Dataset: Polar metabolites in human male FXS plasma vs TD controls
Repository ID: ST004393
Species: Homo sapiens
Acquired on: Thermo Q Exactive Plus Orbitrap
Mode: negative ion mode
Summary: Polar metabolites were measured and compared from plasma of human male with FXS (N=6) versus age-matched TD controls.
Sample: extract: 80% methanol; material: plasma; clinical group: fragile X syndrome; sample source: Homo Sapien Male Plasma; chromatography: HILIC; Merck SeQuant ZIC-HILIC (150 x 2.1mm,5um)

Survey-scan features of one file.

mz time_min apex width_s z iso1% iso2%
170.091 4.83 6.9e5 14 - - -
147.044 4.83 4.7e5 13 - - -
408.142 4.83 4.2e5 10 - - -
144.066 4.83 1.9e5 30 - - -
339.038 4.83 1.1e5 14 1 11 -
279.039 4.85 4.9e5 16 1 11 34
351.133 4.85 2.0e5 13 1 20 -
106.043 4.85 1.1e5 7 - - -
137.986 4.85 7.7e4 34 - - -
340.033 4.85 7.4e4 13 - - -
104.042 4.85 6.5e4 6 - - -
344.057 4.85 6.3e4 13 - - -
381.077 4.86 3.1e5 34 1 23 4
142.050 4.88 2.7e5 49 - - -
212.075 4.88 1.7e5 314 - - -
409.145 4.88 9.1e4 13 - - -
193.090 4.88 8.5e4 23 - - -
192.066 4.88 8.2e4 13 - - -
204.064 4.88 7.8e4 13 - - -
381.007 4.88 1.0e5 17 - - -
416.015 4.88 7.1e4 16 1 23 -
281.055 4.88 6.3e4 13 - - -
263.023 4.90 2.4e5 13 1 14 4
157.086 4.90 1.2e5 120 - - -
410.157 4.90 7.0e4 13 1 23 -
280.993 4.90 6.6e4 13 - - -
245.078 4.90 3.2e5 16 - - -
139.006 4.92 2.0e5 77 - - -
94.992 4.92 1.1e5 40 - - -
84.942 4.95 8.8e4 87 - - -
76.003 4.97 2.9e5 10 - - -
139.050 4.97 2.7e5 29 - - -
94.029 4.97 2.5e5 291 - - -
244.005 4.97 2.0e5 24 2 24 -
115.014 4.97 2.0e5 9 - - -
98.035 4.97 1.9e5 10 - - -
197.045 4.97 1.8e5 16 - - -
158.054 4.97 1.4e5 10 - - -
151.061 4.97 1.3e5 16 - - -
115.050 4.97 1.3e5 19 - - -
93.045 4.97 1.1e5 6 - - -
117.045 4.97 1.1e5 11 - - -
141.029 4.97 1.1e5 9 - - -
190.061 4.97 1.0e5 11 - - -
95.060 4.97 8.5e4 37 - - -
162.041 4.97 8.1e4 20 - - -
215.057 4.97 7.8e4 20 - - -
154.050 4.97 7.1e4 23 - - -
124.050 5.00 8.2e5 10 - - -
216.088 5.00 4.6e5 52 - - -
94.003 5.00 2.9e5 10 - - -
156.056 5.00 2.4e5 14 - - -
191.057 5.00 2.1e5 14 - - -
104.024 5.00 1.3e5 10 - - -
201.089 5.00 1.3e5 9 - - -
138.019 5.00 1.2e5 181 - - -
212.057 5.00 1.2e5 9 - - -
115.029 5.00 1.2e5 17 - - -
137.046 5.00 1.2e5 9 - - -
79.029 5.00 1.1e5 7 - - -
123.030 5.00 1.1e5 10 - - -
267.100 5.00 1.0e5 25 - - -
178.072 5.00 1.0e5 7 - - -
154.061 5.00 1.0e5 14 - - -
217.072 5.00 9.7e4 19 - - -
94.040 5.00 9.2e4 10 - - -
135.038 5.00 9.1e4 6 - - -
187.081 5.00 9.0e4 7 - - -
189.041 5.00 8.7e4 27 - - -
187.073 5.00 8.6e4 43 - - -
136.014 5.00 8.4e4 16 - - -
219.088 5.00 8.3e4 13 - - -
197.083 5.00 8.0e4 36 - - -
122.054 5.00 7.5e4 9 - - -
144.019 5.00 7.4e4 11 - - -
127.039 5.00 7.3e4 21 - - -
207.088 5.00 6.5e4 9 - - -
220.083 5.00 6.3e4 7 - - -
94.976 5.02 1.2e5 16 - - -
172.051 5.02 1.2e5 29 - - -
312.899 5.02 9.9e4 14 - - -
165.041 5.02 9.5e4 31 - - -
139.014 5.02 9.4e4 10 - - -
119.043 5.02 9.1e4 7 - - -
174.041 5.02 7.4e4 16 - - -
234.921 5.04 2.0e5 21 - - -
91.039 5.04 1.6e5 16 - - -
215.093 5.04 1.1e5 11 - - -
161.064 5.04 7.6e4 11 - - -
135.030 5.07 4.0e5 21 - - -
137.939 5.07 1.4e5 44 - - -
311.902 5.07 1.1e5 16 - - -
288.909 5.07 9.6e4 18 - - -
411.090 5.07 7.7e4 82 - - -
149.994 5.07 7.1e4 6 - - -
106.048 5.07 6.8e4 9 - - -
170.996 5.09 6.4e5 82 - - -
174.954 5.09 6.3e5 24 - - -
310.902 5.09 5.7e5 17 - - -
155.946 5.09 4.0e5 24 - - -
